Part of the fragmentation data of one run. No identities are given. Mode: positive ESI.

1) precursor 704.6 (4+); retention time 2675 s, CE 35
strong (>30%): 526.5 584.9 576.0 768.2 512.7 824.7 641.6 874.0 833.0 960.2

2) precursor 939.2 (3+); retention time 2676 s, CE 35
strong (>30%): 1237.0 1168.7 669.4 1452.0 1281.8 1074.5 1238.0 1352.9 765.4 1069.7

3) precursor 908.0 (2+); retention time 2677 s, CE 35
strong (>30%): 1037.7 1038.8
medium (5-30%): 760.4 778.4 742.3 1324.8 1150.7 647.4 699.4 1237.8

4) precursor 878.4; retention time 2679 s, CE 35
strong (>30%): 860.8 861.6 850.6 765.5
medium (5-30%): 860.0 833.6 779.5 843.6 761.5 551.4

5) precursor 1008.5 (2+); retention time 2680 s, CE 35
strong (>30%): 836.6 951.2 932.7 1045.7 1201.8 837.3 951.8 971.7 758.6 991.5

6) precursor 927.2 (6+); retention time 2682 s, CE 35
strong (>30%): 903.9 1201.2 1129.5 858.5 900.4 1144.3 972.9 968.5 957.7 1110.6

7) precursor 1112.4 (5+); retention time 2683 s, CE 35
strong (>30%): 1225.3 1196.6 1171.6 1053.3 1282.0 959.4 1253.4 1438.2 1344.1 1202.0

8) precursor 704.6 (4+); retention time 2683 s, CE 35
strong (>30%): 768.2 732.8 874.3 824.5 825.2 641.3 676.9 960.5 535.6 584.9

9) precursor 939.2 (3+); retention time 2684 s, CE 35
strong (>30%): 1236.8 1168.8 1451.9 669.5 765.5 1352.9 1091.0 585.0 1281.7 641.5

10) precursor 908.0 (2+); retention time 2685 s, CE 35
strong (>30%): 1037.7
medium (5-30%): 760.4 1038.7 1324.8 742.4 778.5 699.5 1150.7 890.4 673.3

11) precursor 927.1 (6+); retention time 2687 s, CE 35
strong (>30%): 904.1 1201.4 900.6 1130.0 972.8 858.6 1138.4 882.2
medium (5-30%): 968.3 1144.3

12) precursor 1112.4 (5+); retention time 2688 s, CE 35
strong (>30%): 1224.9 1196.6 1053.2 1253.6 1225.6 1438.1 959.4 1282.0 1171.9 1343.6

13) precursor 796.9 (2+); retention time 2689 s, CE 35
strong (>30%): 751.6 783.0 842.5 911.6 864.6
medium (5-30%): 740.5 729.3 1024.7 682.5 824.5

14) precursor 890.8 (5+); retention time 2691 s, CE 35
strong (>30%): 965.2 878.6 1136.7 1185.6 1203.5 1218.7
medium (5-30%): 799.6 1046.4 1202.7 1030.1

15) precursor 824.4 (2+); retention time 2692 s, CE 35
strong (>30%): 732.7 674.3 765.4 1006.7 1236.7 893.7 1135.7 1402.8 636.6 1501.9

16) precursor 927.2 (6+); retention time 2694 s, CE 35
strong (>30%): 904.0 1129.9 900.4 1157.9 1201.3 882.4 972.9 858.7 1138.2
medium (5-30%): 854.1

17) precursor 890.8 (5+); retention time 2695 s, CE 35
strong (>30%): 878.7 965.0 1136.4 1203.1 1030.5 799.6 683.6 1046.4
medium (5-30%): 1185.4 700.5

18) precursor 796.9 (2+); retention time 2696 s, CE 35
strong (>30%): 751.6 842.5 783.0 864.7 911.6
medium (5-30%): 729.4 1024.7 740.5 682.4 569.5

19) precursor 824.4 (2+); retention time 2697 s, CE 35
strong (>30%): 732.7 765.5 1006.7 893.5 1236.8 674.7 1135.7 674.0 636.4 1501.9

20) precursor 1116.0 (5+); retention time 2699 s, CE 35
strong (>30%): 1103.4 1099.3 1100.1 1229.2 1213.1
medium (5-30%): 1056.5 1175.6 1200.3 1344.1 964.4

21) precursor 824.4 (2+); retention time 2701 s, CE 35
strong (>30%): 732.7 765.5 1006.6 1236.7 674.3 893.6 636.5 1135.7 1402.7 1501.9

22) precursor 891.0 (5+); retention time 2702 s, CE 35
strong (>30%): 965.2 1136.6 878.4 1030.5 1185.4 799.6 1203.4
medium (5-30%): 683.5 1046.0 1218.7

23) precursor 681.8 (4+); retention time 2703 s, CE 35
strong (>30%): 664.5 946.3 663.7 821.8 889.6
medium (5-30%): 653.6 559.6 880.7 672.7 630.9

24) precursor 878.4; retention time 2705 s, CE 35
strong (>30%): 861.6 860.6 850.5 765.4
medium (5-30%): 859.9 843.7 833.6 761.4 779.5 832.8

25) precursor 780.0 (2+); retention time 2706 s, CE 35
strong (>30%): 762.6 761.6 932.7 1045.7 514.3 658.2 601.7
medium (5-30%): 666.5 758.5 627.4

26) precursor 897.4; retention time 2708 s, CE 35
strong (>30%): 798.5 669.5
medium (5-30%): 869.6
weak (<5%): 880.6 879.7 878.9 869.0 768.6

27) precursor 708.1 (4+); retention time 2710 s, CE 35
strong (>30%): 692.3 883.4 691.3 627.6 526.5 500.3 833.0 833.9 535.4 896.9

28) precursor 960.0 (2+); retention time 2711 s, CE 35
strong (>30%): 928.6 928.0 917.1 941.6 1350.6 1535.2 1105.3 939.1 812.9 845.6

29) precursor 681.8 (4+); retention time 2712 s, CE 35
strong (>30%): 664.3 946.0 663.5
medium (5-30%): 650.4 746.7 645.7 889.7 552.9 551.4 631.0

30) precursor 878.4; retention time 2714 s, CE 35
strong (>30%): 860.7 861.6 850.5 765.4
medium (5-30%): 833.6 843.6 859.7 779.6 761.5 551.4

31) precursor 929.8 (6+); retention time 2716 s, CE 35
strong (>30%): 758.6 907.3 903.4 1205.1 1144.5 1133.6 960.7 1162.0 1201.0 858.5

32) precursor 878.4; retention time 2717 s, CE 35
strong (>30%): 861.6 860.6 850.6 765.5
medium (5-30%): 833.5 860.0 843.6 761.5 779.6 764.9

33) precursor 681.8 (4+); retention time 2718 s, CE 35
strong (>30%): 945.8 936.9 664.4 1119.6 559.4
medium (5-30%): 880.3 889.9 488.6 835.5 722.9

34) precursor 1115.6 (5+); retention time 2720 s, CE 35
strong (>30%): 1103.4 1100.0 1099.1 1229.1 1056.3 1213.1
medium (5-30%): 1257.4 1200.4 964.4 1343.9

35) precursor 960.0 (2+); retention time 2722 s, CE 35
strong (>30%): 927.7 919.3 943.0 942.0 896.1 1259.7 1170.2 928.3 921.3 945.0

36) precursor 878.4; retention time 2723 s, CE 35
strong (>30%): 860.8 861.7 850.5 765.5 860.0
medium (5-30%): 833.6 843.5 779.6 761.5 664.5

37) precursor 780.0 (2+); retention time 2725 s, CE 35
strong (>30%): 762.5 932.7 1045.8 514.4 761.5 658.3 601.7 758.6 763.5 771.3

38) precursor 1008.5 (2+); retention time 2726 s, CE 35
strong (>30%): 951.4 836.8 1045.7 1201.8 971.6 932.6
medium (5-30%): 845.6 758.5 1084.7 1314.8

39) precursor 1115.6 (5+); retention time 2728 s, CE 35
strong (>30%): 1099.8 1103.5 1229.2 1099.0
medium (5-30%): 1343.8 964.6 1257.0 1102.9 1056.5 1213.2

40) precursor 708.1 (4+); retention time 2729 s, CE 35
strong (>30%): 832.4 776.0 881.8 740.4 776.7 535.7 526.5 882.7 632.7 863.1

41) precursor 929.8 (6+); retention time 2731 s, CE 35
strong (>30%): 882.2 758.5 1162.0 998.8 1133.5 1144.5 866.4 903.5 907.2 858.5

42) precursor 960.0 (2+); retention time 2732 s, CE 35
strong (>30%): 927.3 942.3 948.1 1202.2
medium (5-30%): 1134.4 867.0 928.2 845.1 918.7 1008.9

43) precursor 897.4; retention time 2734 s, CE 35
strong (>30%): 798.4 869.6 669.5
weak (<5%): 880.6 879.6 878.8 770.6

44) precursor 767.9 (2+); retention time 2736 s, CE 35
strong (>30%): 1006.8 749.6 674.0 1236.8 636.5 683.2 750.5 893.6
medium (5-30%): 1290.0 758.9

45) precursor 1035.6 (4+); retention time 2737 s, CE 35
strong (>30%): 959.2 1202.0 1437.8 953.3 1201.3 932.7 1022.8 1438.6 1259.4 1202.9

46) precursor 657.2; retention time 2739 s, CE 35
strong (>30%): 366.2 204.2
medium (5-30%): 274.3 292.1 639.8 601.6 649.1 636.0
weak (<5%): 627.1 253.2

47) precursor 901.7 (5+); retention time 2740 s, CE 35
strong (>30%): 1090.4 1076.3 882.3 1062.1
medium (5-30%): 858.6 1144.4 961.6 870.3 854.1 1015.8

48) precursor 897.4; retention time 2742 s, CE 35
strong (>30%): 798.5 869.6 669.4
weak (<5%): 880.6 879.7 770.5 878.8

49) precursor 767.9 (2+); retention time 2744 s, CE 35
strong (>30%): 674.2 1006.7 893.6 683.0 1236.6 636.5 749.6 750.6 665.2 619.0

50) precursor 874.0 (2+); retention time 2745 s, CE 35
strong (>30%): 768.4 1236.8 732.7 765.5 1006.8 1237.9 1135.7 636.4 1364.7 674.3

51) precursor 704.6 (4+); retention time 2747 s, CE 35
strong (>30%): 768.2 874.3 824.6 732.5 677.1 641.4 584.9 890.6 825.2
medium (5-30%): 535.4

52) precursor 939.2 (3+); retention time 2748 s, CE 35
strong (>30%): 1091.0 669.4 1237.0 1237.9 1168.8 1452.0 1074.5 1353.0 1281.7 893.5

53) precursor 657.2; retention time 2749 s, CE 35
strong (>30%): 366.2
medium (5-30%): 204.1 274.1 292.1 639.1 601.5 636.1
weak (<5%): 253.1 649.1 640.5

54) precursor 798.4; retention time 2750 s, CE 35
strong (>30%): 669.4
medium (5-30%): 770.5 780.7 781.6 752.7
weak (<5%): 753.6 751.6 779.9 343.3 726.5

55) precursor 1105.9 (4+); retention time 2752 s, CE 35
strong (>30%): 1087.8 1088.6 932.6 1566.2 1048.4 1045.8 1216.6 1438.5 1090.8 1085.1

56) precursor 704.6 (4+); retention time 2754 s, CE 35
strong (>30%): 824.8 768.1 732.6 526.6 585.0 874.1 641.5 909.7 676.9 832.6

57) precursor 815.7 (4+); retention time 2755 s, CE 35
strong (>30%): 877.2 792.2
medium (5-30%): 1020.9 712.2 848.8 783.0 754.4 839.6 698.1 940.4

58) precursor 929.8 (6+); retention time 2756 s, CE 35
strong (>30%): 1205.3 907.0 1133.5 758.5 903.6 1138.3 1200.8 998.9 858.6 1144.3

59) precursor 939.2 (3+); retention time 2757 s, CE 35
strong (>30%): 1236.7 1168.8 1452.0 1237.6 1352.8 669.5 893.6 765.5 1069.8 1281.8

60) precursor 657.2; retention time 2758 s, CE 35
strong (>30%): 366.1 204.1
medium (5-30%): 274.2 292.1 639.3
weak (<5%): 648.9 638.3

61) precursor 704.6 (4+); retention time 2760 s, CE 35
strong (>30%): 874.3 768.0 1034.6 585.0 824.7 631.4 890.8 732.4 677.0 733.1

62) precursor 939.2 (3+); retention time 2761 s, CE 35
strong (>30%): 1236.9 1452.0 669.5 1168.8 1352.9 1237.8 893.6 1074.5 677.2 1125.6

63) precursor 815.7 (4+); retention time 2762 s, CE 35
strong (>30%): 877.1 792.2 877.7 712.2 1021.0 754.6
medium (5-30%): 940.6 848.6 783.0 916.9

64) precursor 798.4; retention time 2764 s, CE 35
strong (>30%): 669.5
medium (5-30%): 770.6 781.5 780.5
weak (<5%): 753.7 752.8 726.5 597.4 751.6 343.4

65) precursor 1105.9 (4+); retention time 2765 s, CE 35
strong (>30%): 1088.8 1267.6 1087.6 779.6 1045.6 1090.5 1211.4 1060.1 1437.6 1078.6

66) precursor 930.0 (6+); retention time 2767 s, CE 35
strong (>30%): 1205.3 758.6 907.0 858.5 1133.7 1200.7 1144.3 903.7 960.8 998.9

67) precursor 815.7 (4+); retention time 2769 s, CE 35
strong (>30%): 877.2 792.1 1020.9 848.7 712.2
medium (5-30%): 783.0 839.7 940.5 698.1 754.5

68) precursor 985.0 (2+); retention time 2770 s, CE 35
strong (>30%): 1078.9 964.4 875.8 933.1 724.8 714.7 1193.8 967.6 1152.9 625.5

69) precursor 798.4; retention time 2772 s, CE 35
strong (>30%): 669.5
medium (5-30%): 770.5 781.5 780.6
weak (<5%): 753.6 343.2 752.8 597.6 726.6 651.4

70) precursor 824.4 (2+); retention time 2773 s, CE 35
strong (>30%): 732.4 674.3 893.4 765.4 1236.8 1006.6 1135.7 636.4 1402.7 683.1

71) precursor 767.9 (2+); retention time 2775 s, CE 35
strong (>30%): 674.3 1006.6 749.4 750.6 1135.6 747.5 619.0 1289.7 1007.7 636.7

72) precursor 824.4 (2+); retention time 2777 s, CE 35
strong (>30%): 732.7 1236.7 1006.7 893.6 765.6 674.3 1135.7 636.4 975.7 1402.7

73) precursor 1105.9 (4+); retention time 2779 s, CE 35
strong (>30%): 1087.9 1201.8 1045.8 1332.4 951.3 1059.4 1437.5 1088.9 1164.3 1566.1

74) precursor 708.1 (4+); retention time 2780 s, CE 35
strong (>30%): 775.9 690.3 641.9 896.1 691.0 840.9 832.5 584.9 754.5 537.1

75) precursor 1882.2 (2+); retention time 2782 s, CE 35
strong (>30%): 1736.8 1591.1 1761.8 1615.9 1965.1 1663.7
medium (5-30%): 1655.6 1517.9 1798.5 1688.1

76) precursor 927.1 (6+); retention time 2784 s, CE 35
strong (>30%): 904.2 1129.9 1201.3 900.3 858.7
medium (5-30%): 1182.2 1001.1 973.0 968.6 854.0

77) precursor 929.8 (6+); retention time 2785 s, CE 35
strong (>30%): 907.1 758.6 1200.9 903.8 960.8 1144.6 1205.2 1133.8 1138.4 858.6

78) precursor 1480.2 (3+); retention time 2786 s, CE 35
strong (>30%): 1893.5 1602.4 1748.4 1384.5 1747.7 1339.0
medium (5-30%): 1603.1 1930.7 1529.4 1675.5

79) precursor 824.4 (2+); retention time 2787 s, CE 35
strong (>30%): 732.7 1236.7 1006.7 893.5 765.5 674.3 636.4 1135.7 975.6 1402.9

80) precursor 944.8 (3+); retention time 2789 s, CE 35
strong (>30%): 585.3 669.5 1084.9 1168.8 925.1 903.9 1181.0 918.6 1240.4 1283.0

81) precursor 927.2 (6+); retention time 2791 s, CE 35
strong (>30%): 904.2 900.6 858.6 1129.7 1157.8 1201.4
medium (5-30%): 1138.7 1110.8 882.7 1144.3

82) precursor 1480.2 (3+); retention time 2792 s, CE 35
strong (>30%): 1748.0 1602.5 1384.6 1894.0 1893.3
medium (5-30%): 1675.3 1529.4 1338.8 1785.2 915.5

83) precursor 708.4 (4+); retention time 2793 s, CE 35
strong (>30%): 691.4 776.2 896.1 677.3 832.5 741.1
medium (5-30%): 968.6 576.2 775.3 882.2

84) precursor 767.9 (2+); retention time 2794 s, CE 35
strong (>30%): 674.3 1006.6 893.5 749.8 1388.7 636.4 747.5 618.9 1289.8
medium (5-30%): 749.1

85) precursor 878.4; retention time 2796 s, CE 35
strong (>30%): 861.6 860.7 765.4 850.4
medium (5-30%): 859.9 833.6 843.5 761.6 664.5 551.4

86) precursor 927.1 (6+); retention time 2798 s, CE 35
strong (>30%): 904.1 900.4 1129.9 968.5 1201.3 896.7 858.5 1144.3 972.9
medium (5-30%): 1157.8

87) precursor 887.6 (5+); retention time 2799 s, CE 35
strong (>30%): 965.1 1136.5 1030.5 1185.4 783.6 684.5 571.4
medium (5-30%): 1203.0 678.1 1042.2

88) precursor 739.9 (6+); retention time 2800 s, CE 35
strong (>30%): 708.7 809.2 722.2 626.1 690.2
medium (5-30%): 723.3 627.4 1250.9 477.1 731.2

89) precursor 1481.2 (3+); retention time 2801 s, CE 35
strong (>30%): 1748.2 1893.8 1384.5 1602.3 1603.0
medium (5-30%): 1529.7 1930.8 1675.1 1417.9 1784.8

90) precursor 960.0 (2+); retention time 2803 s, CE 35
strong (>30%): 927.8 928.7 867.4 1020.1 942.3 728.5
medium (5-30%): 945.1 1079.4 847.0 919.5

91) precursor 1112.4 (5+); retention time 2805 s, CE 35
strong (>30%): 1225.3 1053.4 1201.8 1196.4 959.1 1253.1 1281.6 1437.8 1171.9 1438.6

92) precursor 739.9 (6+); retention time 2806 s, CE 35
strong (>30%): 708.7 722.6 721.6 625.9 696.8 627.7
medium (5-30%): 611.3 695.4 699.4 809.6

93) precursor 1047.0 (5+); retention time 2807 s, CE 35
strong (>30%): 1028.7 982.6 1029.7
medium (5-30%): 1016.8 1011.7 999.9 1019.8 1010.6 1013.6 900.6

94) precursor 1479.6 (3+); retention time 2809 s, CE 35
strong (>30%): 1415.9 1462.4
medium (5-30%): 1429.1 1348.1 1458.1 1212.7 1447.9 1017.3 1315.6 1544.2

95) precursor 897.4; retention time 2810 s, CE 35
strong (>30%): 798.5 869.6 669.5
weak (<5%): 879.5 880.6 770.4

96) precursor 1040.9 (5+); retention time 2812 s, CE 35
strong (>30%): 1011.7 669.5
medium (5-30%): 695.6 1024.7 1023.7 665.5 998.7 997.7 954.6 980.7

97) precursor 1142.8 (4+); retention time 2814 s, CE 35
strong (>30%): 1437.8 1201.9 1438.7 1045.7 932.7 1429.2 836.8 1126.9 1213.1 951.3

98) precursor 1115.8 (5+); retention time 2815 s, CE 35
strong (>30%): 1103.6 1099.8 1229.2 1200.5
medium (5-30%): 1257.2 964.6 1343.7 1096.5 1103.0 1446.2

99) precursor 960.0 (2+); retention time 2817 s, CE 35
strong (>30%): 927.5 928.5 1202.8
medium (5-30%): 916.9 923.5 981.5 1324.5 900.4 1332.0 1345.1

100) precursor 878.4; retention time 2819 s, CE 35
strong (>30%): 860.8 861.6 765.5 850.6
medium (5-30%): 860.0 833.5 761.5 843.6 849.9 779.5

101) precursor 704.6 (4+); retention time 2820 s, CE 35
strong (>30%): 824.8 768.0 732.7 526.4 874.3 584.9 575.8 890.6 677.1 632.9

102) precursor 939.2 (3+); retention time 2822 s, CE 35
strong (>30%): 1237.1 1168.8 1452.0 1074.5 1352.9 669.6 1091.0 1281.9 585.1 1006.7

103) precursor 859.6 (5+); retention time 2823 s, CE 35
strong (>30%): 978.8 996.5 814.1 946.5 1021.8
medium (5-30%): 914.4 974.3 837.1 942.2 683.7

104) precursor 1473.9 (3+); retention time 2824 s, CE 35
strong (>30%): 1617.0 1255.0 1616.0 1455.9 1328.3 1761.8 1452.3 1762.6 1245.1 1456.8

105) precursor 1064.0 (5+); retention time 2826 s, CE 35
strong (>30%): 1201.4 1046.7 1158.3 1045.9 1032.1 1179.5 1026.8 1202.3 959.2 932.5

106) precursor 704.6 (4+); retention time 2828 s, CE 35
strong (>30%): 768.2 732.7 824.6 874.2 641.7 584.9 677.0 890.7 526.5 535.4

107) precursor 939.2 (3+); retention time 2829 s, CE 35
strong (>30%): 1237.1 669.4 1168.8 1074.4 1452.0 585.0 893.7 1237.9 1281.8 1075.2

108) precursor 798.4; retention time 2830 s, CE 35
strong (>30%): 669.5
medium (5-30%): 770.5 781.4 780.5 753.5
weak (<5%): 343.2 779.7 597.5 726.6 756.3

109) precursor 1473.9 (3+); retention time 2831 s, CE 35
strong (>30%): 1616.9 1455.6 1328.4 1616.1 1255.1 1452.8 1413.0 1112.8
medium (5-30%): 1762.1 1452.0

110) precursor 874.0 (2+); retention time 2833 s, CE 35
strong (>30%): 768.2 1236.8 765.5 1006.7 732.6 1364.8 1135.8 855.7 636.4
medium (5-30%): 1347.7

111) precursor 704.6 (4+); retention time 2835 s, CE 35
strong (>30%): 768.0 874.2 824.6 732.5 677.1 641.3 584.9 890.6 668.1 768.6

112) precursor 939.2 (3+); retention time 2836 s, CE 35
strong (>30%): 1236.9 1452.0 1168.8 1074.5 1281.8 893.6 669.5 1091.0 1237.8 1352.9

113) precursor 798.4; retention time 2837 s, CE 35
strong (>30%): 669.5
medium (5-30%): 770.5 780.6 781.5
weak (<5%): 753.5 343.2 726.5 597.4 651.5 571.5

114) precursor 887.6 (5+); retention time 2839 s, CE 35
strong (>30%): 964.8 965.7 1185.5 783.6 1136.2 1137.0 1203.0 684.5 571.4 1030.1

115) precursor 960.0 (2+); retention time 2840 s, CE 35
strong (>30%): 927.9 893.5 945.2 1090.5 636.5 871.2 1202.8
medium (5-30%): 1237.0 1135.9 1364.8

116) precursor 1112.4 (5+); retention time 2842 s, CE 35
strong (>30%): 1225.4 1201.9 1196.4 1053.4 1437.9 959.4 1253.2 1344.1 1171.9 1224.7

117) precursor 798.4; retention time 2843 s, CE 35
strong (>30%): 669.5
medium (5-30%): 770.5 781.4 780.6
weak (<5%): 753.5 779.9 343.2 597.5 726.6 651.4

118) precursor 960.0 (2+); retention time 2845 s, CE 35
strong (>30%): 927.9 945.0 1161.6 1464.1 938.3 1174.4 1260.2 1048.9 1534.9 942.8

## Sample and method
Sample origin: Homo sapiens
Mass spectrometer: Thermo LTQ XL
Preparation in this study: Sweat pooled, frozen, lyophilized; SDS-PAGE in 2 gels (175 ug peptides or 2 ug protein), slices excised, in-gel digested, reversed-phase nanoLC-MS/MS (Easy-Spray PepMap) on LTQ XL.
Sample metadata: material: sweat; treatment: exercise on treadmill; fraction: gel slice J; method: gel loaded with 2ug_Protein
Study: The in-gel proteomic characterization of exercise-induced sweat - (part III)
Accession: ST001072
